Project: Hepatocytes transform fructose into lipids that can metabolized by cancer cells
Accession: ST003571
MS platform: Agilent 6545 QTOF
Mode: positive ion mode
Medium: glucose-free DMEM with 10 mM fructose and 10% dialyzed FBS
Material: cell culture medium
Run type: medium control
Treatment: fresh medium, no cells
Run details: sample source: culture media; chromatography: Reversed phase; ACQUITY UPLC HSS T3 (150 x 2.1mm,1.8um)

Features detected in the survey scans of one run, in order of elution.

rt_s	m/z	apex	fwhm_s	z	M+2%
97	234.1	4.7e2	4	-	-
97	237.1	4.2e2	5	-	-
97	184.2	4.2e2	16	-	-
97	814.8	4.2e2	12	-	-
98	167.2	5.1e2	10	-	-
98	198.2	3.9e2	3	-	-
98	716.4	3.8e2	23	-	-
98	225.2	3.2e2	7	-	-
98	1166.7	3.1e2	6	-	-
99	323.2	2.8e2	3	-	-
99	251.2	4.2e2	5	-	-
100	181.2	4.8e2	14	-	-
101	222.2	3.9e2	3	-	-
102	193.1	5.2e2	8	-	-
102	848.5	3.2e2	15	-	-
102	236.1	3.1e2	4	-	-
103	230.2	4.8e2	7	-	-
103	1342.7	2.9e2	4	-	-
104	398.3	3.3e2	4	-	-
105	198.2	5.5e2	9	-	-
106	265.1	4.2e2	7	-	-
107	208.2	4.7e2	2	-	-
107	234.2	3.8e2	6	-	-
107	760.5	3.6e2	12	-	-
107	1342.7	2.8e2	8	-	-
108	451.2	3.9e2	7	-	-
108	1166.7	3.2e2	11	-	-
109	892.5	3.0e2	3	-	-
110	456.3	4.6e2	7	-	-
110	209.2	4.3e2	11	-	-
110	804.5	4.0e2	21	-	-
110	1496.6	3.3e2	12	-	-
113	197.2	3.4e2	4	-	-
114	211.2	5.4e2	8	-	-
114	704.9	4.1e2	13	-	-
114	175.1	3.6e2	6	-	-
115	193.1	5.1e2	13	-	-
115	223.2	3.1e2	8	-	-
115	249.2	3.0e2	3	-	-
116	246.2	5.2e2	5	-	-
116	163.1	4.9e2	7	-	-
117	811.3	5.0e2	6	-	-
117	518.3	4.9e2	6	-	-
117	533.3	4.5e2	7	-	-
117	528.4	3.1e2	8	-	-
117	203.1	4.9e2	7	-	-
118	219.2	4.5e2	4	-	-
118	505.3	4.4e2	7	-	-
118	514.4	3.5e2	7	-	-
118	622.4	3.1e2	4	-	-
118	189.1	3.8e2	7	-	-
118	254.2	2.9e2	4	-	-
119	185.1	4.6e2	6	-	-
119	219.2	5.0e2	4	-	-
120	371.2	2.9e2	5	-	-
121	535.3	2.5e2	6	-	-
122	491.3	3.3e2	8	-	-
122	163.1	4.6e2	4	-	-
122	716.4	2.8e2	9	-	-
123	309.1	5.2e2	6	-	-
124	327.2	2.8e2	4	-	-
124	427.3	4.5e2	6	-	-
124	409.3	4.4e2	5	-	-
124	876.5	3.3e2	9	-	-
124	156.1	2.6e2	3	-	-
125	267.2	3.5e2	5	-	-
125	848.5	3.1e2	8	-	-
126	242.9	4.8e2	11	-	-
126	513.3	4.0e2	5	-	-
127	469.3	3.1e2	3	-	-
129	832.5	4.9e2	9	-	-
129	1496.6	4.1e2	112	-	-
129	920.6	3.0e2	4	-	-
129	588.8	3.0e2	10	-	-
130	760.5	4.2e2	25	-	-
130	786.8	2.3e2	4	-	-
131	237.2	4.4e2	2	-	-
132	390.9	3.6e2	5	-	-
132	412.9	3.1e2	17	-	-
132	514.4	5.3e2	8	-	-
133	440.3	3.8e2	6	-	-
134	255.2	3.8e2	7	-	-
136	612.4	5.3e2	10	-	-
137	240.2	5.1e2	6	-	-
137	269.2	3.5e2	8	-	-
137	415.2	3.5e2	5	-	-
139	502.3	3.5e2	7	-	-
139	568.3	3.5e2	7	-	-
140	515.4	4.0e2	7	-	-
141	1452.7	3.2e2	3	-	-
142	412.9	3.2e2	9	-	-
142	254.3	5.1e2	7	-	-
142	267.2	4.9e2	4	-	-
144	440.9	4.9e2	27	-	-
144	256.3	3.6e2	5	-	-
144	214.9	2.6e2	3	-	-
145	1254.7	3.1e2	5	-	-
145	848.5	3.0e2	5	-	-
145	528.4	2.8e2	4	-	-
145	390.9	4.1e2	8	-	-
